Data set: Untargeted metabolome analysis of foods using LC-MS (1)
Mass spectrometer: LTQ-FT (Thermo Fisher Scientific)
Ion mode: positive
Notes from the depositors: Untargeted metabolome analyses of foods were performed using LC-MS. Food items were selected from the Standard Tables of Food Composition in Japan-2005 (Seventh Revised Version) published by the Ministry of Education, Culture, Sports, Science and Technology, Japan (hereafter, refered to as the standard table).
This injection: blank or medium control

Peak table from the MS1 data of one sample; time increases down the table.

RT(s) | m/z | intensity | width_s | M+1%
5022 | 613.789 | 3.0e3 | 15 | -
5022 | 314.268 | 2.2e3 | 23 | -
5024 | 613.816 | 3.1e3 | 13 | -
5026 | 357.245 | 3.0e3 | 25 | -
5026 | 480.811 | 2.6e3 | 236 | -
5026 | 963.528 | 2.2e3 | 46 | -
5028 | 1380.978 | 2.7e3 | 15 | -
5028 | 512.272 | 2.3e3 | 13 | -
5031 | 422.295 | 3.0e3 | 9 | -
5031 | 328.274 | 2.9e3 | 40 | -
5031 | 295.226 | 2.9e3 | 50 | -
5031 | 454.246 | 2.4e3 | 27 | -
5031 | 527.070 | 2.3e3 | 44 | -
5033 | 332.279 | 5.7e3 | 42 | -
5033 | 345.282 | 4.4e3 | 34 | -
5033 | 342.254 | 4.2e3 | 36 | 16
5033 | 690.520 | 3.9e3 | 29 | -
5033 | 357.245 | 2.9e3 | 21 | -
5033 | 394.595 | 2.7e3 | 27 | -
5033 | 395.301 | 2.6e3 | 29 | -
5033 | 445.222 | 2.5e3 | 87 | -
5033 | 424.942 | 2.2e3 | 21 | -
5033 | 430.388 | 2.2e3 | 23 | -
5035 | 373.240 | 5.3e3 | 40 | 22
5037 | 285.224 | 3.2e3 | 15 | -
5041 | 281.247 | 3.2e3 | 40 | -
5041 | 392.287 | 3.0e3 | 19 | -
5041 | 789.161 | 2.7e3 | 29 | -
5041 | 249.206 | 2.7e3 | 29 | -
5041 | 394.590 | 2.5e3 | 31 | -
5041 | 460.355 | 2.2e3 | 36 | -
5043 | 399.253 | 3.3e3 | 21 | -
5043 | 422.256 | 2.8e3 | 29 | -
5043 | 552.424 | 2.5e3 | 36 | -
5045 | 311.221 | 4.7e3 | 17 | 27
5045 | 613.797 | 3.4e3 | 29 | -
5045 | 329.232 | 2.8e3 | 23 | -
5045 | 198.184 | 2.7e3 | 12 | -
5045 | 424.936 | 2.7e3 | 34 | -
5045 | 395.301 | 2.4e3 | 27 | -
5045 | 472.257 | 2.3e3 | 25 | -
5045 | 460.346 | 2.2e3 | 15 | -
5049 | 517.590 | 2.2e3 | 61 | -
5049 | 360.264 | 2.2e3 | 65 | -
5049 | 431.243 | 2.2e3 | 56 | -
5052 | 613.789 | 3.7e3 | 10 | -
5052 | 552.410 | 3.0e3 | 29 | -
5052 | 198.185 | 2.4e3 | 65 | -
5052 | 279.159 | 2.2e3 | 23 | -
5054 | 390.303 | 3.8e3 | 44 | -
5056 | 269.211 | 2.5e3 | 52 | -
5058 | 373.240 | 4.8e3 | 11 | -
5058 | 355.230 | 2.4e3 | 70 | -
5058 | 559.883 | 2.3e3 | 473 | -
5058 | 413.233 | 2.2e3 | 42 | -
5060 | 364.269 | 5.5e3 | 9 | -
5060 | 552.431 | 2.8e3 | 36 | -
5060 | 408.314 | 2.7e3 | 57 | -
5060 | 378.285 | 2.6e3 | 63 | -
5062 | 1381.022 | 3.2e3 | 35 | -
5064 | 332.279 | 5.6e3 | 63 | -
5064 | 458.278 | 4.8e3 | 100 | -
5064 | 253.086 | 4.7e3 | 54 | -
5064 | 283.263 | 3.5e3 | 61 | -
5064 | 613.828 | 2.3e3 | 14 | -
5066 | 323.240 | 4.4e3 | 59 | -
5066 | 690.542 | 3.4e3 | 15 | -
5066 | 395.301 | 3.1e3 | 29 | -
5066 | 422.257 | 2.8e3 | 42 | -
5068 | 343.266 | 5.5e3 | 25 | -
5068 | 613.815 | 3.7e3 | 13 | -
5068 | 789.187 | 2.9e3 | 23 | -
5068 | 394.604 | 2.1e3 | 19 | -
5072 | 399.253 | 4.0e3 | 44 | -
5072 | 313.237 | 3.2e3 | 42 | -
5072 | 454.246 | 2.9e3 | 103 | -
5074 | 314.269 | 2.4e3 | 40 | -
5077 | 364.269 | 5.2e3 | 19 | -
5077 | 249.206 | 3.1e3 | 61 | -
5077 | 413.233 | 2.7e3 | 16 | -
5079 | 690.531 | 3.4e3 | 12 | -
5079 | 789.175 | 2.9e3 | 32 | -
5079 | 360.264 | 2.3e3 | 23 | -
5081 | 535.838 | 3.8e3 | 21 | -
5081 | 572.150 | 2.4e3 | 15 | -
5083 | 285.224 | 5.5e3 | 48 | -
5083 | 314.269 | 2.6e3 | 30 | -
5085 | 373.240 | 5.6e3 | 36 | -
5085 | 311.222 | 4.5e3 | 40 | -
5085 | 541.107 | 2.3e3 | 19 | -
5087 | 281.247 | 4.0e3 | 23 | -
5087 | 690.523 | 3.5e3 | 28 | -
5087 | 789.161 | 2.6e3 | 25 | -
5087 | 1121.997 | 2.2e3 | 44 | -
5089 | 483.720 | 3.9e3 | 156 | -
5089 | 390.303 | 3.4e3 | 36 | -
5089 | 313.237 | 2.8e3 | 13 | -
5089 | 392.287 | 2.5e3 | 40 | -
5089 | 449.940 | 2.1e3 | 357 | -
5091 | 343.266 | 5.7e3 | 11 | -
5091 | 472.257 | 2.9e3 | 61 | -
5091 | 1110.771 | 2.8e3 | 15 | -
5091 | 279.159 | 2.6e3 | 30 | -
5091 | 394.603 | 2.5e3 | 61 | -
5091 | 377.291 | 2.4e3 | 23 | -
5094 | 253.086 | 4.3e3 | 30 | -
5094 | 613.805 | 3.5e3 | 46 | -
5094 | 357.245 | 3.2e3 | 69 | -
5094 | 329.232 | 2.9e3 | 44 | -
5094 | 408.314 | 2.5e3 | 36 | -
5096 | 345.282 | 3.3e3 | 32 | -
5096 | 346.295 | 2.5e3 | 78 | -
5098 | 458.278 | 4.3e3 | 13 | -
5098 | 395.301 | 3.3e3 | 57 | -
5098 | 198.185 | 2.4e3 | 32 | -
5100 | 399.253 | 4.2e3 | 17 | -
5102 | 373.240 | 4.2e3 | 11 | -
5102 | 269.211 | 2.3e3 | 49 | -
5104 | 413.233 | 2.9e3 | 42 | -
5106 | 613.830 | 3.8e3 | 13 | -
5106 | 342.254 | 3.8e3 | 31 | -
5106 | 458.278 | 3.6e3 | 9 | -
5106 | 283.263 | 3.3e3 | 44 | -
5111 | 392.284 | 3.9e3 | 52 | -
5111 | 653.535 | 2.3e3 | 46 | -
5113 | 343.266 | 5.1e3 | 23 | -
5113 | 458.278 | 4.7e3 | 8 | -
5113 | 613.811 | 3.8e3 | 13 | -
5113 | 323.240 | 3.5e3 | 15 | -
5113 | 844.082 | 2.2e3 | 109 | -
5113 | 409.280 | 2.2e3 | 50 | -
5113 | 963.529 | 2.1e3 | 139 | -
5115 | 345.282 | 4.3e3 | 27 | -
5115 | 613.820 | 3.9e3 | 78 | -
5115 | 375.256 | 2.3e3 | 59 | -
5117 | 399.253 | 4.2e3 | 16 | -
5117 | 424.951 | 2.5e3 | 55 | -
5119 | 552.440 | 3.0e3 | 61 | -
5119 | 564.274 | 2.2e3 | 338 | -
5119 | 448.258 | 2.2e3 | 159 | -
5123 | 373.240 | 5.0e3 | 29 | 31
5123 | 313.237 | 2.7e3 | 38 | -
5123 | 295.227 | 2.6e3 | 16 | -
5125 | 378.248 | 3.2e3 | 19 | -
5125 | 789.202 | 2.6e3 | 15 | -
5125 | 360.274 | 2.3e3 | 38 | -
5125 | 390.303 | 2.2e3 | 17 | -
5125 | 355.229 | 2.2e3 | 10 | -
5127 | 789.189 | 2.9e3 | 61 | -
5127 | 408.314 | 2.3e3 | 50 | -
5129 | 253.086 | 3.7e3 | 29 | -
5129 | 690.527 | 3.4e3 | 36 | -
5129 | 298.246 | 2.5e3 | 8 | -
5131 | 314.269 | 3.3e3 | 71 | -
5131 | 472.257 | 2.7e3 | 23 | -
5133 | 283.263 | 3.3e3 | 32 | -
5133 | 395.301 | 3.2e3 | 33 | -
5133 | 454.282 | 3.0e3 | 17 | -
5133 | 381.243 | 2.9e3 | 29 | -
5133 | 431.243 | 2.4e3 | 46 | -
5136 | 422.257 | 2.9e3 | 23 | -
5136 | 445.222 | 2.7e3 | 80 | -
5138 | 342.254 | 3.3e3 | 29 | -
5138 | 345.282 | 3.0e3 | 14 | -
5140 | 311.222 | 4.9e3 | 42 | -
5140 | 291.195 | 2.9e3 | 23 | -
5142 | 346.295 | 2.4e3 | 29 | -
5142 | 276.159 | 2.4e3 | 9 | -
5142 | 378.248 | 2.4e3 | 32 | -
5144 | 373.240 | 4.7e3 | 19 | -
5144 | 283.263 | 3.5e3 | 19 | -
5146 | 329.286 | 2.3e3 | 52 | -
5146 | 295.226 | 2.2e3 | 31 | -
5148 | 390.303 | 3.6e3 | 8 | -
5150 | 311.221 | 4.4e3 | 42 | -
5152 | 360.274 | 2.8e3 | 23 | -
5152 | 313.237 | 2.7e3 | 36 | -
5154 | 343.266 | 5.6e3 | 19 | -
5154 | 364.269 | 5.5e3 | 44 | -
5154 | 357.245 | 3.2e3 | 32 | -
5156 | 281.247 | 3.5e3 | 63 | -
5156 | 198.185 | 2.3e3 | 84 | -
5159 | 345.282 | 4.5e3 | 15 | -
5159 | 613.801 | 3.5e3 | 6 | -
5159 | 355.230 | 2.9e3 | 23 | -
5161 | 342.254 | 3.4e3 | 19 | -
5163 | 390.303 | 2.8e3 | 21 | -
5163 | 375.256 | 2.4e3 | 42 | -
5165 | 472.257 | 2.7e3 | 32 | -
5165 | 552.441 | 2.7e3 | 42 | -
5165 | 1381.060 | 2.4e3 | 15 | -
5165 | 392.282 | 2.1e3 | 23 | -
5167 | 535.838 | 3.8e3 | 8 | -
5167 | 394.603 | 2.5e3 | 54 | -
5167 | 454.283 | 2.3e3 | 48 | -
5169 | 345.281 | 3.7e3 | 8 | -
5169 | 613.832 | 3.6e3 | 15 | -
5169 | 752.553 | 2.1e3 | 46 | -
5171 | 572.149 | 5.0e3 | 15 | 33
5171 | 329.232 | 2.5e3 | 19 | -
5171 | 516.231 | 2.2e3 | 61 | -
5173 | 422.293 | 4.0e3 | 130 | -
5173 | 342.254 | 3.0e3 | 29 | -
5173 | 399.253 | 2.6e3 | 25 | -
5173 | 378.248 | 2.6e3 | 21 | -
5173 | 561.130 | 2.4e3 | 11 | -
5175 | 373.240 | 5.1e3 | 27 | -
5175 | 253.086 | 3.8e3 | 90 | -
5175 | 431.243 | 2.6e3 | 25 | -
5175 | 454.246 | 2.5e3 | 34 | -
5175 | 325.210 | 2.4e3 | 17 | -
5175 | 472.257 | 2.3e3 | 11 | -
5178 | 313.237 | 2.7e3 | 29 | -
5178 | 333.263 | 2.4e3 | 33 | -
5178 | 552.426 | 2.1e3 | 21 | -
5180 | 283.263 | 3.6e3 | 54 | -
5180 | 392.283 | 2.3e3 | 31 | -
5180 | 295.226 | 2.2e3 | 23 | -
5180 | 377.291 | 2.2e3 | 42 | -
5180 | 638.058 | 2.2e3 | 25 | -
5182 | 357.245 | 2.6e3 | 15 | -
5182 | 390.303 | 2.4e3 | 29 | -
5182 | 399.253 | 2.1e3 | 15 | -
5186 | 373.240 | 4.7e3 | 10 | -
5186 | 395.301 | 2.2e3 | 27 | -
5188 | 281.247 | 3.3e3 | 34 | -
5188 | 329.232 | 2.3e3 | 38 | -
5190 | 690.542 | 3.5e3 | 27 | -
5192 | 249.206 | 3.3e3 | 59 | -
5192 | 378.248 | 2.3e3 | 17 | -
5192 | 279.231 | 2.3e3 | 25 | -
5194 | 295.226 | 2.3e3 | 23 | -
5196 | 324.207 | 5.8e3 | 8 | 33
5196 | 373.240 | 5.1e3 | 27 | -
5198 | 458.278 | 5.5e3 | 86 | -
5198 | 613.823 | 3.3e3 | 13 | -
5198 | 314.269 | 2.9e3 | 12 | -
5198 | 281.247 | 2.7e3 | 10 | -
5201 | 472.257 | 2.9e3 | 36 | -
5201 | 357.245 | 2.6e3 | 23 | -
5201 | 409.281 | 2.4e3 | 88 | -
5203 | 360.274 | 3.0e3 | 36 | -
5203 | 789.167 | 2.7e3 | 23 | -
5203 | 422.256 | 2.6e3 | 32 | -
5203 | 346.295 | 2.5e3 | 48 | -
5203 | 355.230 | 2.4e3 | 23 | -
5203 | 426.282 | 2.2e3 | 8 | -
5205 | 311.222 | 4.5e3 | 29 | -
5205 | 613.802 | 3.3e3 | 34 | -
5205 | 690.524 | 3.2e3 | 32 | -
5207 | 343.266 | 4.9e3 | 25 | -
5207 | 690.566 | 3.3e3 | 17 | -
5207 | 613.839 | 2.9e3 | 15 | -
5209 | 345.282 | 3.6e3 | 10 | -
5209 | 313.237 | 2.7e3 | 27 | -
5213 | 364.269 | 5.6e3 | 53 | -
5213 | 314.269 | 3.3e3 | 28 | -
5213 | 328.274 | 3.2e3 | 32 | -
5215 | 458.278 | 4.6e3 | 17 | -
5215 | 298.245 | 2.6e3 | 21 | -
5215 | 424.952 | 2.2e3 | 19 | -
5217 | 343.266 | 5.3e3 | 29 | -
5217 | 613.815 | 3.5e3 | 19 | -
5217 | 520.461 | 3.3e3 | 123 | -
5217 | 357.245 | 2.6e3 | 11 | -
5217 | 422.295 | 2.4e3 | 27 | 80
5222 | 552.438 | 2.5e3 | 15 | -
5222 | 394.608 | 2.4e3 | 34 | -
5224 | 283.263 | 4.2e3 | 27 | -
5224 | 198.185 | 3.4e3 | 27 | -
5224 | 444.298 | 2.4e3 | 44 | -
5224 | 670.708 | 2.1e3 | 145 | -
5226 | 373.240 | 4.7e3 | 38 | -
5226 | 345.282 | 4.1e3 | 17 | -
5226 | 281.247 | 3.9e3 | 34 | 27
5226 | 519.710 | 3.2e3 | 438 | -
5228 | 249.206 | 3.1e3 | 40 | -
5228 | 392.283 | 2.7e3 | 33 | -
5228 | 375.256 | 2.5e3 | 32 | -
5228 | 431.243 | 2.5e3 | 59 | -
5228 | 552.409 | 2.2e3 | 21 | -
5230 | 311.222 | 4.7e3 | 31 | -
5230 | 613.787 | 3.7e3 | 19 | -
5232 | 313.237 | 2.6e3 | 29 | -
5234 | 454.283 | 2.7e3 | 42 | -
5236 | 445.222 | 2.9e3 | 44 | -
5238 | 281.247 | 3.8e3 | 12 | -
5238 | 422.257 | 2.9e3 | 23 | -
5240 | 378.248 | 2.2e3 | 13 | -
5242 | 314.269 | 3.0e3 | 16 | -
5242 | 378.285 | 2.1e3 | 84 | -
5244 | 311.221 | 3.8e3 | 21 | -
5244 | 249.206 | 2.6e3 | 15 | -
5247 | 472.257 | 2.8e3 | 21 | -
5247 | 346.295 | 2.5e3 | 31 | -
5247 | 789.182 | 2.4e3 | 31 | -
5247 | 424.955 | 2.3e3 | 9 | -
5249 | 535.838 | 4.8e3 | 9 | -
5249 | 690.543 | 3.7e3 | 15 | -
5249 | 381.243 | 2.3e3 | 19 | -
5251 | 375.256 | 2.2e3 | 31 | -
5253 | 314.269 | 3.8e3 | 11 | -
5253 | 378.248 | 2.7e3 | 17 | -
5255 | 373.240 | 5.0e3 | 10 | -
5255 | 454.246 | 2.9e3 | 88 | -
5257 | 413.233 | 2.8e3 | 42 | -
5259 | 364.269 | 4.2e3 | 25 | -
5259 | 342.254 | 3.5e3 | 61 | -
5259 | 390.303 | 2.7e3 | 31 | -
5259 | 422.257 | 2.5e3 | 23 | -
5259 | 346.295 | 2.2e3 | 12 | -
5261 | 281.247 | 3.6e3 | 19 | -
5261 | 445.223 | 2.8e3 | 90 | -
5261 | 381.243 | 2.1e3 | 23 | -
5263 | 345.282 | 4.2e3 | 40 | -
5263 | 690.525 | 3.7e3 | 42 | -
5263 | 613.802 | 3.3e3 | 48 | -
5263 | 249.206 | 3.2e3 | 90 | -
5263 | 198.185 | 2.7e3 | 39 | -
5263 | 279.232 | 2.7e3 | 42 | -
5265 | 311.222 | 3.6e3 | 15 | -
5265 | 342.254 | 2.8e3 | 19 | -
5265 | 357.245 | 2.2e3 | 17 | -
5268 | 373.240 | 4.4e3 | 28 | -
5268 | 314.269 | 3.7e3 | 25 | -
5268 | 980.593 | 2.7e3 | 32 | -
5270 | 364.269 | 3.7e3 | 24 | -
5270 | 613.825 | 3.6e3 | 13 | -
5270 | 355.229 | 2.7e3 | 15 | -
5270 | 390.303 | 2.7e3 | 11 | -
5270 | 518.710 | 2.2e3 | 440 | -
5272 | 345.282 | 3.8e3 | 15 | -
5272 | 422.256 | 3.0e3 | 30 | -
5272 | 518.960 | 2.4e3 | 438 | -
5274 | 346.259 | 5.3e3 | 32 | -
5274 | 283.263 | 4.4e3 | 38 | -
5276 | 253.086 | 3.2e3 | 29 | -
5276 | 390.303 | 2.4e3 | 11 | -
5278 | 279.232 | 2.8e3 | 22 | -
5280 | 281.247 | 4.0e3 | 15 | -
5280 | 444.298 | 2.7e3 | 97 | -
5280 | 295.226 | 2.2e3 | 30 | -
5282 | 454.283 | 4.0e3 | 71 | -
5282 | 441.271 | 2.3e3 | 51 | -
5282 | 1381.018 | 2.3e3 | 47 | -
5282 | 355.230 | 2.2e3 | 41 | -
5285 | 342.253 | 2.9e3 | 15 | -
5287 | 431.243 | 3.3e3 | 47 | -
5287 | 346.295 | 2.6e3 | 22 | -
5287 | 460.362 | 2.2e3 | 38 | -
5287 | 479.848 | 2.2e3 | 13 | -
5289 | 454.246 | 3.0e3 | 30 | -
5289 | 253.086 | 3.0e3 | 11 | -
5289 | 328.274 | 2.9e3 | 30 | -
5289 | 552.423 | 2.4e3 | 15 | -
5291 | 376.287 | 4.7e3 | 26 | -
5291 | 345.282 | 4.0e3 | 22 | -
5291 | 392.288 | 3.3e3 | 13 | -
5293 | 360.274 | 2.7e3 | 37 | -
5295 | 422.293 | 3.7e3 | 24 | -
5295 | 314.269 | 3.6e3 | 24 | -
5295 | 445.222 | 2.8e3 | 22 | -
5298 | 364.269 | 3.2e3 | 17 | -
5298 | 311.221 | 3.2e3 | 35 | -
5298 | 253.086 | 3.0e3 | 22 | -
5298 | 357.245 | 2.9e3 | 37 | -
5298 | 279.232 | 2.6e3 | 20 | -
5298 | 313.237 | 2.4e3 | 30 | -
5300 | 378.285 | 2.2e3 | 48 | -
5302 | 844.082 | 2.3e3 | 181 | -
5304 | 299.240 | 3.2e3 | 11 | -
5304 | 789.181 | 2.4e3 | 20 | -
5304 | 424.951 | 2.3e3 | 52 | -
5304 | 375.255 | 2.3e3 | 11 | -
5304 | 295.227 | 2.1e3 | 11 | -
5304 | 502.212 | 2.1e3 | 52 | -
5306 | 298.246 | 3.6e3 | 39 | -
5306 | 281.247 | 3.1e3 | 28 | -
5309 | 980.594 | 4.6e3 | 39 | 66
5309 | 283.263 | 4.3e3 | 43 | -
5309 | 690.533 | 3.8e3 | 17 | -
5309 | 613.812 | 3.7e3 | 75 | -
5309 | 198.185 | 2.3e3 | 56 | -
5311 | 267.172 | 3.9e3 | 20 | -
5311 | 472.257 | 3.5e3 | 90 | -
5311 | 342.254 | 3.4e3 | 28 | -
5311 | 427.291 | 3.1e3 | 39 | -
5311 | 329.287 | 2.3e3 | 30 | -
5311 | 424.946 | 2.2e3 | 24 | -
5311 | 436.272 | 2.1e3 | 37 | -
5313 | 479.848 | 2.5e3 | 37 | -
5313 | 518.337 | 2.3e3 | 117 | -
5315 | 653.535 | 2.8e3 | 136 | 57
5315 | 394.608 | 2.6e3 | 22 | -
5315 | 333.263 | 2.2e3 | 17 | -
5317 | 298.246 | 3.8e3 | 13 | -
5317 | 328.274 | 3.4e3 | 30 | -
5317 | 299.240 | 2.5e3 | 22 | -
5317 | 440.303 | 2.5e3 | 41 | -
5319 | 378.248 | 3.4e3 | 71 | -
